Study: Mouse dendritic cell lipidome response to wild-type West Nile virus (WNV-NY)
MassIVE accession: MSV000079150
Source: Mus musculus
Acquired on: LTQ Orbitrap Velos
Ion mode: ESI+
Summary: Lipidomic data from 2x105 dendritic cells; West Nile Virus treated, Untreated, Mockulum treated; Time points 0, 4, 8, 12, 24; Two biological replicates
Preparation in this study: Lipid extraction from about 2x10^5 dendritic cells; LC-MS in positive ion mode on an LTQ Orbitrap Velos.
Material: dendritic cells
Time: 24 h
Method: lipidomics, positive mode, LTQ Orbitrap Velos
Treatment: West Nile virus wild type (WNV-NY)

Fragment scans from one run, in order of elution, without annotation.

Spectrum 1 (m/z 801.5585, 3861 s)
40-100% at m/z 219.1509.
10-40% at m/z 783.8262 / 784.5668.
0-10% at m/z 184.0304 / 203.1831 / 560.4669 / 728.2760 / 782.6395.

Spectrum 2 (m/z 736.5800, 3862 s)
40-100% at m/z 184.0749.
10-40% at m/z 185.0785 / 186.0793.

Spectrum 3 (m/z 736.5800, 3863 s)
40-100% at m/z 184.0054.
10-40% at m/z 184.9811 / 185.9794.

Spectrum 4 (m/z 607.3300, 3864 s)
40-100% at m/z 607.3263.
10-40% at m/z 279.1166 / 280.1198 / 281.1225.
0-10% at m/z 95.0863 / 223.0539 / 224.0573 / 242.0683 / 297.1267 / 298.1302 / 299.1322 / 335.1788 / 336.1828 / 337.1861 / 343.0873 / 344.0924 / 354.1927 / 362.1023 / 400.1526 / 494.1924 / 495.1999 / 551.2645.

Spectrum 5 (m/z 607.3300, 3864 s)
40-100% at m/z 551.3038.
10-40% at m/z 241.0308 / 271.1735 / 272.1723 / 273.1807 / 279.0637 / 280.0724 / 281.0752 / 297.1143 / 298.0882 / 323.3524 / 335.1598 / 336.1792 / 337.1734 / 494.2135 / 495.2334 / 550.3026 / 589.5753.
0-10% at m/z 223.0807 / 242.1122 / 354.1486 / 493.1868.

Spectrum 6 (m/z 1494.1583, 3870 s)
40-100% at m/z 734.5830 / 760.6270.
10-40% at m/z 748.6890 / 774.6329.
0-10% at m/z 735.4134 / 917.6431 / 943.6627 / 1435.1431.

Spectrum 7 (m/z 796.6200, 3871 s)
40-100% at m/z 184.0072.
10-40% at m/z 185.0097 / 655.5898.
0-10% at m/z 185.9838.

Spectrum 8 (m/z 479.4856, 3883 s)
40-100% at m/z 425.4868.
10-40% at m/z 405.4633.
0-10% at m/z 387.4413 / 407.4972 / 461.5359.

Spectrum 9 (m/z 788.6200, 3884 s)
40-100% at m/z 183.9843.
10-40% at m/z 185.0007 / 732.2980.
0-10% at m/z 186.0245.

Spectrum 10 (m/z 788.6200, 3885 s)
40-100% at m/z 184.0151.
10-40% at m/z 184.9760 / 732.3610.
0-10% at m/z 186.0181 / 731.3529 / 770.8328.

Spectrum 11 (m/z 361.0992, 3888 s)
40-100% at m/z 305.0122.
10-40% at m/z 147.0015 / 165.0142 / 279.0936 / 331.0662.
0-10% at m/z 159.0088 / 210.9704 / 215.1558 / 223.0111 / 241.0793 / 343.1147.

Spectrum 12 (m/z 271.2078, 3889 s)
40-100% at m/z 159.0666 / 215.1268.
10-40% at m/z 158.1180 / 253.2958 / 254.2355.
0-10% at m/z 121.1549 / 187.1948 / 213.1329 / 229.1220 / 239.2273 / 241.1148.

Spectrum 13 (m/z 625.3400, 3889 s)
40-100% at m/z 117.0110.
10-40% at m/z 118.0143 / 147.0206 / 159.0219 / 165.0319 / 362.1028.
0-10% at m/z 119.0148 / 211.0527 / 212.0578 / 215.0855 / 229.0037 / 269.2460 / 297.2796 / 332.0883 / 354.1927 / 355.1948 / 361.0974 / 363.1062 / 372.2026 / 373.1962 / 418.1646 / 419.1707.

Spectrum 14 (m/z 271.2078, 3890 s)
40-100% at m/z 159.0784 / 215.1404.
10-40% at m/z 158.1220 / 254.2826.
0-10% at m/z 121.1436 / 173.0915 / 187.1745 / 199.1884 / 213.1265 / 215.9261 / 253.2680.

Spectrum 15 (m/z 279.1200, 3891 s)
40-100% at m/z 223.0369.
10-40% at m/z 205.0201 / 215.0861.
0-10% at m/z 159.1068 / 187.1346 / 193.0102 / 197.1557 / 221.0240 / 225.0391 / 261.2407.

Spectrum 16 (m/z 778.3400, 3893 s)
40-100% at m/z 390.3022 / 392.4114 / 637.6797.
10-40% at m/z 364.3173 / 387.3678 / 389.3887 / 391.2603 / 415.4530 / 743.5663 / 759.7363 / 760.6687 / 761.4208.
0-10% at m/z 185.0699 / 269.3243 / 388.2911 / 393.3777 / 521.4871 / 522.5473 / 638.4290 / 665.6152 / 693.5181 / 706.7327.

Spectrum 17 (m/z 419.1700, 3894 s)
40-100% at m/z 362.1301 / 363.1023.
10-40% at m/z 389.1790.
0-10% at m/z 147.0184 / 165.0001 / 211.0376 / 213.0262 / 280.1407 / 281.1813 / 305.0610 / 306.0609 / 307.0673 / 361.1656 / 363.8789 / 401.4085.

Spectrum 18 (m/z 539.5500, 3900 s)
40-100% at m/z 282.2815 / 283.2847 / 299.3083 / 300.3116.
10-40% at m/z 254.2509 / 255.2534 / 271.2767 / 272.2803 / 281.2976 / 284.2879 / 301.3146 / 311.3153 / 328.3428 / 539.5477.
0-10% at m/z 253.2659 / 256.2563 / 309.3290 / 310.3100 / 310.3352 / 312.3196 / 327.3393 / 329.3460.

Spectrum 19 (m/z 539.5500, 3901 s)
40-100% at m/z 281.3494 / 282.3231.
10-40% at m/z 253.2968 / 254.2891 / 283.3046 / 299.3341 / 300.3252 / 309.3714 / 310.3643 / 520.6107.
0-10% at m/z 255.2559 / 271.3077 / 272.3352 / 284.2866 / 301.3238 / 311.3308 / 327.3935 / 328.3553 / 521.5728.

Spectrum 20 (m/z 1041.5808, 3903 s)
40-100% at m/z 437.4285 / 605.4221 / 1023.6665.
10-40% at m/z 311.2570 / 369.2189 / 399.4257 / 608.9642 / 632.5266 / 679.6244 / 681.7448 / 756.3456 / 805.2837 / 808.0897 / 846.3744 / 853.7844 / 871.1099 / 879.6156 / 938.3375 / 985.3839 / 1005.9862 / 1009.8794 / 1024.3197.

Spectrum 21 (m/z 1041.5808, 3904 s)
40-100% at m/z 605.6055 / 835.7997 / 1024.0057.
10-40% at m/z 280.0480 / 436.4328 / 437.6580 / 551.4017 / 586.8311 / 594.5720 / 606.4999 / 607.3047 / 623.2020 / 680.7047 / 689.5162 / 721.7491 / 796.4781 / 807.6333 / 899.3518 / 979.3826 / 983.8772 / 1015.8174 / 1022.9836.

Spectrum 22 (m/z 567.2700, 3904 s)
40-100% at m/z 215.1445 / 282.2814 / 283.2845 / 299.3082 / 300.3116 / 310.3110 / 311.3160 / 327.3394 / 328.3428.
10-40% at m/z 159.0816 / 177.0920 / 215.0849 / 241.0641 / 259.0747 / 279.1165 / 281.2973 / 297.1275 / 305.0373 / 309.3276 / 315.1382 / 361.0998 / 567.2643.

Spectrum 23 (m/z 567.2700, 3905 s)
40-100% at m/z 281.2778 / 282.2711 / 309.3222 / 310.3067 / 361.0786 / 511.2039.
10-40% at m/z 215.0820 / 279.1783 / 283.2222 / 297.0909 / 299.3058 / 300.2861 / 305.0543 / 311.2908 / 315.0746 / 327.3418 / 328.3580 / 485.2978 / 503.3040 / 548.5920 / 549.4553.
0-10% at m/z 241.0079.

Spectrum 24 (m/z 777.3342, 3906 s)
40-100% at m/z 760.1797.
10-40% at m/z 390.2494 / 392.3121.
0-10% at m/z 184.0560 / 185.0681 / 353.4232 / 364.2982 / 365.3531 / 385.4062 / 386.2997 / 387.2486 / 388.3069 / 391.2695 / 393.3548 / 535.8433 / 574.1188 / 664.4631 / 721.4816 / 741.8801 / 758.6029 / 760.9329.

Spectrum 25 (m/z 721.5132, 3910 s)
40-100% at m/z 184.0268.
10-40% at m/z 185.0870 / 580.6108 / 649.5670 / 703.6564.
0-10% at m/z 186.0208 / 255.2905 / 298.2874 / 397.2919 / 409.4136 / 451.5536 / 465.4958 / 479.4119 / 485.4532 / 515.4681 / 549.6517 / 605.4700 / 632.7067 / 664.9954 / 679.7399 / 689.4321 / 694.6798.

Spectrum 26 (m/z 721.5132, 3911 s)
40-100% at m/z 184.0106.
10-40% at m/z 185.1233 / 580.5123 / 703.5609.
0-10% at m/z 283.2359 / 284.2502 / 397.3571 / 423.4615 / 451.4737 / 509.4198 / 523.4613 / 535.3640 / 558.3600 / 574.6813 / 604.4900 / 649.1139 / 649.8527 / 661.7058 / 664.8872 / 665.5142 / 694.6814 / 704.4991.

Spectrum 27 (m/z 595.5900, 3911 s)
40-100% at m/z 310.3107 / 311.3152 / 312.3192 / 328.3424.
10-40% at m/z 309.3289 / 327.3391 / 329.3458.

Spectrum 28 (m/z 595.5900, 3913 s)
40-100% at m/z 309.3267 / 310.3283 / 311.3036.
10-40% at m/z 327.3346 / 328.2935 / 329.3190 / 537.6968 / 577.5818.
0-10% at m/z 312.3350 / 523.5459 / 576.7169 / 578.5988.

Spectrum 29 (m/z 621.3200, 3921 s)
40-100% at m/z 509.1890 / 621.3146.
10-40% at m/z 271.2076 / 279.1165 / 335.1795 / 433.1573 / 453.1260.
0-10% at m/z 121.1020 / 147.1178 / 159.0815 / 193.0426 / 213.1653 / 215.1446 / 223.0535 / 241.1965 / 243.1761 / 297.1267 / 327.3383 / 338.3444 / 377.0945 / 397.0625 / 565.2519.

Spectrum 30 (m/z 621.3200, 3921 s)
40-100% at m/z 509.2194 / 565.2623.
10-40% at m/z 271.2015 / 335.1651 / 433.1852.
0-10% at m/z 215.1268 / 241.1694 / 243.1468 / 279.1192 / 337.4150 / 453.1177.

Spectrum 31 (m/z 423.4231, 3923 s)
40-100% at m/z 369.3862.
10-40% at m/z 349.3980.
0-10% at m/z 331.3772 / 333.3597 / 351.3771 / 370.0433.

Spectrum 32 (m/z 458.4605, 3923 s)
40-100% at m/z 402.2900 / 440.4216.
10-40% at m/z 122.9858 / 261.2697 / 262.1900 / 325.3385 / 335.2770 / 394.2172 / 403.2259 / 413.1225 / 429.1432.
0-10% at m/z 174.0179 / 177.1035 / 215.0115 / 237.1336 / 243.2613 / 305.3685 / 327.3788 / 336.9646 / 346.1496 / 414.3357 / 415.2304.

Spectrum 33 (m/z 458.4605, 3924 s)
40-100% at m/z 402.2943 / 441.4523.
10-40% at m/z 159.1733 / 257.7877 / 276.2428 / 283.3521 / 290.3285 / 325.3816 / 335.4030 / 342.3357 / 362.4023 / 386.4689 / 403.2807 / 413.3754 / 417.4597 / 423.7005 / 429.3050 / 450.1117.
0-10% at m/z 121.1053 / 174.1963 / 309.3212 / 317.1996.

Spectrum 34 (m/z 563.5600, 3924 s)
40-100% at m/z 281.2978 / 282.2815 / 299.3084 / 307.3135 / 308.2973 / 325.3239.
10-40% at m/z 563.5552.
0-10% at m/z 237.1139 / 279.2820 / 280.2661 / 297.2927 / 309.3285 / 310.3130 / 327.3396 / 545.5452.

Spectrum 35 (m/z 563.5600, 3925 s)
40-100% at m/z 281.3231 / 307.3457.
10-40% at m/z 282.3068 / 299.3305 / 308.2922 / 325.3680 / 545.6036.
0-10% at m/z 279.3274 / 293.1964 / 297.2986 / 309.3357 / 327.3367 / 491.5223 / 507.4188.

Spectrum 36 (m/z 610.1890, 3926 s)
40-100% at m/z 355.0728.
10-40% at m/z 149.0461 / 221.0862 / 239.0970 / 281.0536 / 285.0123 / 299.0643 / 400.9878 / 415.0404 / 418.9986.
0-10% at m/z 167.0569 / 225.0447 / 267.0013 / 344.9792 / 373.0833 / 489.0596.

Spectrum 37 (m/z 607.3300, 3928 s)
40-100% at m/z 551.3571.
10-40% at m/z 279.1112 / 280.1290 / 335.2096 / 336.2200 / 337.2170 / 494.2595 / 495.3069 / 550.3209.
0-10% at m/z 223.1035 / 241.0385 / 267.2695 / 271.2118 / 272.2018 / 273.1966 / 281.1156 / 297.1530 / 298.1418 / 354.1971 / 493.2918 / 588.6262 / 589.6095.

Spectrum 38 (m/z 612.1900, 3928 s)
40-100% at m/z 355.0727 / 357.0706.
10-40% at m/z 149.0460 / 167.0568 / 221.0861 / 223.0823 / 239.0968 / 241.0933 / 281.0534 / 285.0120 / 286.0122 / 287.0091 / 299.0641 / 300.0644 / 301.0616 / 356.0735 / 402.9852 / 417.0373 / 420.9968.
0-10% at m/z 222.0865 / 283.0510 / 500.2470.

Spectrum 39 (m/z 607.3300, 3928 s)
40-100% at m/z 551.3749.
10-40% at m/z 279.1143 / 280.1029 / 335.1988 / 336.2251 / 337.2043 / 494.2564 / 495.2943 / 550.3632.
0-10% at m/z 241.0795 / 242.0894 / 267.2505 / 271.2048 / 272.1894 / 273.2116 / 281.1149 / 297.1481 / 298.1379 / 323.3590 / 354.2310 / 588.5847 / 589.6610.

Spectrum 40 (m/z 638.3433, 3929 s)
40-100% at m/z 582.2501.
10-40% at m/z 526.1873 / 581.2464.
0-10% at m/z 337.0260 / 393.0891 / 394.0910 / 470.1299 / 525.1828.

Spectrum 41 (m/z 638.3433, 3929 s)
40-100% at m/z 582.2625.
10-40% at m/z 581.2265 / 620.6765 / 621.4684.
0-10% at m/z 423.4264 / 526.1795 / 565.5079 / 566.5424 / 583.1096 / 619.6149.

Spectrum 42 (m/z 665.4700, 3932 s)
40-100% at m/z 496.2729 / 497.2760 / 552.3356 / 553.3391 / 609.4023.
10-40% at m/z 495.2696.
0-10% at m/z 395.2207 / 429.1626 / 439.2050 / 440.2070 / 441.2147 / 459.1887 / 551.3347 / 608.3959.

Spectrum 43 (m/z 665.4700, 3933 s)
40-100% at m/z 609.4635.
10-40% at m/z 553.4172 / 608.6885.
0-10% at m/z 552.4166 / 607.6504 / 610.1710.

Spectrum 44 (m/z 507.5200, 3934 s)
40-100% at m/z 453.5164.
10-40% at m/z 433.5057.
0-10% at m/z 415.5041 / 417.4907 / 435.4864 / 454.1995 / 489.5435.

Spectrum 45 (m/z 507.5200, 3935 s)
40-100% at m/z 453.4762.
10-40% at m/z 433.4879.
0-10% at m/z 415.4403 / 417.4894 / 435.4600 / 454.3738.

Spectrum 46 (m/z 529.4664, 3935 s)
40-100% at m/z 219.1760 / 235.1712 / 487.4549 / 529.4624.
10-40% at m/z 107.0501 / 149.0608 / 161.0974 / 163.1129 / 165.0560 / 201.1290 / 217.1604 / 231.1761 / 233.1919 / 259.1713.
0-10% at m/z 97.1019 / 159.1179 / 167.0716 / 183.1181 / 203.1082 / 221.1189 / 277.1814 / 300.9118.

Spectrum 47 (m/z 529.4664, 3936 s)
40-100% at m/z 417.3489.
10-40% at m/z 203.0898 / 219.1775 / 259.1641 / 399.3461 / 473.4081 / 487.5061.
0-10% at m/z 106.9998 / 125.0886 / 149.0019 / 161.0902 / 167.0524 / 179.1080 / 205.0800 / 217.1981 / 221.0984 / 231.1313 / 245.2205 / 273.2186 / 357.3145 / 511.4984 / 512.4928.

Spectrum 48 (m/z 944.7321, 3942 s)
40-100% at m/z 632.9081 / 660.4255 / 663.6469 / 884.7264 / 926.9268.
10-40% at m/z 216.0889 / 296.2567 / 479.4343 / 495.4509 / 519.8196 / 565.4738 / 689.6078 / 702.4385 / 758.8593 / 782.6427 / 786.8264 / 805.4622 / 832.5326 / 870.6865 / 879.6456 / 888.6316 / 900.6801.

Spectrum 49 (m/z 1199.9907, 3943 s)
40-100% at m/z 537.5332.
10-40% at m/z 282.1751.
0-10% at m/z 298.0033 / 310.1885 / 518.7773 / 529.4436 / 596.5189 / 607.5677 / 664.2219 / 693.2998 / 733.5513 / 739.7050 / 838.5968 / 839.6454 / 895.5526 / 934.6729 / 954.0360 / 1128.5740 / 1139.5559 / 1144.1320 / 1181.6357 / 1182.2477.

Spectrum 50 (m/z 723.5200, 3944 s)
40-100% at m/z 664.5302.
10-40% at m/z 663.6556.
0-10% at m/z 599.7806 / 608.6062 / 705.6287 / 706.6616.

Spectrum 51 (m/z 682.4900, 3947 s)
40-100% at m/z 664.6190 / 665.6707.
10-40% at m/z 264.3022 / 311.2908 / 411.3508 / 444.2208 / 451.5089 / 493.5401 / 502.7192 / 535.4698 / 537.5399 / 549.6631 / 584.7031 / 622.5437 / 626.4454 / 655.6747 / 663.4424.
0-10% at m/z 409.3902 / 521.6619 / 577.5349 / 628.8806 / 639.3497.

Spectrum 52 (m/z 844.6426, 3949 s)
40-100% at m/z 182.1918 / 184.0747.
10-40% at m/z 788.3397.
0-10% at m/z 93.0851 / 127.1620 / 134.8540 / 163.9307 / 178.9583 / 182.1660 / 209.0351 / 277.8390 / 285.0294 / 465.0886 / 495.2421 / 594.7405 / 666.6458 / 676.1970 / 732.2769 / 789.3325.

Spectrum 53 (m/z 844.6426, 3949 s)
40-100% at m/z 182.1533 / 788.4347.
10-40% at m/z 789.4613.
0-10% at m/z 184.0399 / 563.5520 / 639.4689 / 682.9110 / 703.7231 / 732.4530 / 784.8046 / 785.6174 / 786.8298 / 787.7042 / 809.8560 / 825.8450 / 827.0359 / 827.8110.

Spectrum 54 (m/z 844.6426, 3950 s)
40-100% at m/z 182.1081 / 788.3501.
10-40% at m/z 789.3867 / 826.8280.
0-10% at m/z 182.8426 / 184.0583 / 547.6523 / 639.2876 / 732.4050 / 784.5946 / 787.1239 / 801.5966 / 809.7109 / 825.9917 / 827.7772.

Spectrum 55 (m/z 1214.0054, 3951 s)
40-100% at m/z 551.6534.
10-40% at m/z 309.3528 / 661.7822 / 811.9419 / 852.6521 / 1195.2660 / 1197.0270.
0-10% at m/z 439.4261 / 503.4431 / 535.5596 / 564.5151 / 726.6884 / 810.3660 / 853.6781 / 980.9822 / 1008.0419 / 1098.4319 / 1142.7627 / 1157.6504 / 1176.8964 / 1182.2003 / 1198.2524.

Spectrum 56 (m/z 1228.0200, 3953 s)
40-100% at m/z 565.6965.
0-10% at m/z 281.3274 / 309.3615 / 369.4482 / 419.2853 / 517.5715 / 563.2237 / 564.6627 / 642.7127 / 832.2549 / 1020.7955 / 1021.6906 / 1059.2075 / 1128.8281 / 1132.7966 / 1181.3031 / 1187.9578 / 1192.2479 / 1193.1871 / 1194.9415 / 1209.7815 / 1216.3281.

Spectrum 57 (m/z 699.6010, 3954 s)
40-100% at m/z 357.3191 / 429.3413 / 681.5717.
10-40% at m/z 375.2969.
0-10% at m/z 269.2513 / 385.3098 / 447.3213.

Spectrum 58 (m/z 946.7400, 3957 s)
40-100% at m/z 928.8053 / 929.7264.
10-40% at m/z 321.2747 / 442.9711 / 540.5341 / 559.6105 / 592.3214 / 639.6295 / 658.7659 / 690.7653 / 695.4347 / 720.8417 / 775.9335 / 819.6224 / 884.7079 / 900.9196 / 903.6943 / 905.5238 / 911.1089 / 911.8390.
0-10% at m/z 552.4158 / 625.6288.

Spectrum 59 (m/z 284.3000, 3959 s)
40-100% at m/z 249.2994 / 266.2812 / 267.2949.
10-40% at m/z 248.2774.
0-10% at m/z 102.1110 / 114.1153 / 122.1359 / 123.1523 / 129.0885 / 130.1199 / 152.1632 / 157.2037 / 158.1632 / 172.1674 / 177.2069 / 199.0657 / 214.2712 / 228.2586 / 247.2464.

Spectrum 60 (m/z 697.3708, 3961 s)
40-100% at m/z 323.2997 / 680.2133.
10-40% at m/z 305.2934 / 339.9787 / 641.4469.
0-10% at m/z 311.2964 / 550.6365 / 678.7368.

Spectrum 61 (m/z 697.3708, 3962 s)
40-100% at m/z 323.3385 / 680.1799.
10-40% at m/z 305.2826 / 340.0040 / 641.4532.
0-10% at m/z 209.1424 / 223.2553 / 311.2890 / 322.0742 / 678.5033.

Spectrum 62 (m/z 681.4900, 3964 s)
40-100% at m/z 663.7366.
10-40% at m/z 240.1535 / 341.3919 / 385.2915 / 387.3881 / 411.2946 / 429.1862 / 431.3674 / 444.0865 / 451.4118 / 455.2832 / 487.3784 / 523.5751 / 551.5981 / 552.6418 / 591.4303 / 621.3348 / 622.3351 / 625.6392 / 645.2401 / 664.6058 / 672.6364.

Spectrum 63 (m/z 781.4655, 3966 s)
40-100% at m/z 389.4396 / 407.3720.
10-40% at m/z 339.9746 / 640.6810 / 763.6138 / 764.4209.
0-10% at m/z 388.4585 / 390.2882 / 392.4080 / 393.3201 / 394.3329 / 639.6758 / 721.5807 / 722.6107.
